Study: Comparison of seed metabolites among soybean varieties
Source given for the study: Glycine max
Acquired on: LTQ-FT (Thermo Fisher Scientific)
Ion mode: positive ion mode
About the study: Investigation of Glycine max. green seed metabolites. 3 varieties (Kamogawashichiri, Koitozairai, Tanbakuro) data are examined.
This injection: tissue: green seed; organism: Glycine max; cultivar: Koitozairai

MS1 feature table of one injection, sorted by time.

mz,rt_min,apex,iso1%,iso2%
814.283,6.13,4.4e4,28,-
504.193,6.13,1.8e4,29,-
814.237,6.13,9.2e3,-,-
505.177,6.17,2.7e4,39,-
1009.347,6.17,1.4e4,-,-
705.185,6.21,2.3e4,18,-
487.166,6.21,1.1e4,-,-
684.255,6.21,8.2e3,56,-
847.294,6.21,7.2e3,-,-
490.177,6.30,1.0e4,20,-
519.178,6.30,8.1e3,-,-
723.197,6.34,1.0e4,29,-
522.203,6.38,8.7e3,-,-
667.230,6.42,1.3e4,26,-
685.240,6.42,1.2e4,46,-
325.113,6.49,2.4e4,22,-
649.219,6.49,1.1e4,28,-
487.166,6.49,7.3e3,-,-
381.080,6.52,3.4e4,10,-
360.150,6.52,2.3e4,11,-
264.071,6.56,3.0e4,10,-
504.192,6.56,1.2e4,19,-
702.267,6.71,2.2e4,33,-
517.225,6.83,4.5e4,-,-
175.107,6.86,7.7e3,-,-
290.135,6.90,2.4e4,-,-
664.117,6.90,1.6e4,26,-
641.191,6.93,1.8e5,-,-
492.157,6.93,2.1e4,-,-
322.107,7.00,5.4e4,21,-
664.224,7.00,1.1e4,-,-
322.111,7.00,1.0e4,-,-
322.100,7.00,9.9e3,-,-
1139.655,7.00,7.1e3,-,-
304.151,7.10,1.5e4,-,-
230.990,7.25,7.3e3,-,-
360.150,7.42,1.2e4,16,-
381.080,7.42,8.8e3,-,-
210.061,9.85,8.2e3,-,-
322.107,11.22,3.2e4,2,5
304.151,11.59,2.6e4,-,-
321.103,12.05,1.2e4,31,-
321.106,12.05,8.0e3,45,-
641.191,12.08,1.7e5,25,2
321.099,12.08,1.1e5,28,-
641.205,12.08,2.6e4,26,14
321.092,12.08,2.0e4,-,-
322.097,12.08,8.4e3,-,-
485.140,13.21,3.0e4,20,-
311.117,14.09,7.8e3,9,-
311.124,14.13,5.3e4,9,-
311.128,14.13,8.5e3,9,-
235.180,14.67,7.2e3,18,-
702.331,14.95,2.0e4,32,-
773.368,15.00,2.5e4,40,10
235.180,15.14,7.3e3,-,-
434.166,15.32,1.6e4,36,-
406.164,15.87,1.5e4,20,-
235.180,15.95,8.4e3,-,-
1118.724,16.05,9.8e3,-,-
206.100,16.21,1.2e4,-,-
649.296,16.24,2.7e5,31,8
649.268,16.24,4.3e4,36,-
205.093,16.24,2.3e4,14,-
246.124,16.24,1.9e4,28,-
324.642,16.24,1.5e4,20,-
324.645,16.24,1.0e4,29,-
1305.791,16.24,8.8e3,85,40
205.097,16.27,1.7e5,2,-
205.099,16.27,4.3e4,8,-
409.188,16.27,4.0e4,-,-
649.313,16.27,3.8e4,-,-
649.327,16.27,3.1e4,45,-
205.094,16.27,2.4e4,13,-
205.096,16.27,2.3e4,14,-
205.100,16.27,2.3e4,14,-
246.125,16.27,2.0e4,25,-
410.191,16.27,1.9e4,-,-
206.100,16.27,1.7e4,-,-
409.194,16.27,1.4e4,-,-
409.199,16.27,9.2e3,-,-
102.548,16.27,9.0e3,-,-
409.175,16.27,9.0e3,-,-
246.126,16.27,8.3e3,-,-
409.165,16.27,7.3e3,-,-
565.176,16.60,5.1e4,21,-
568.261,16.64,7.2e3,-,-
435.129,16.73,3.0e4,15,-
295.129,16.99,4.3e4,14,-
295.123,16.99,1.0e4,18,-
727.256,17.07,1.1e4,28,-
235.180,17.07,9.1e3,18,-
433.134,17.15,4.1e4,9,-
235.180,17.37,8.2e3,-,-
665.172,17.46,1.3e4,40,-
235.181,17.64,8.7e3,-,-
406.207,17.93,7.9e4,22,2
794.381,17.93,7.1e4,43,13
777.355,17.93,5.1e4,39,-
227.128,17.93,3.1e4,16,-
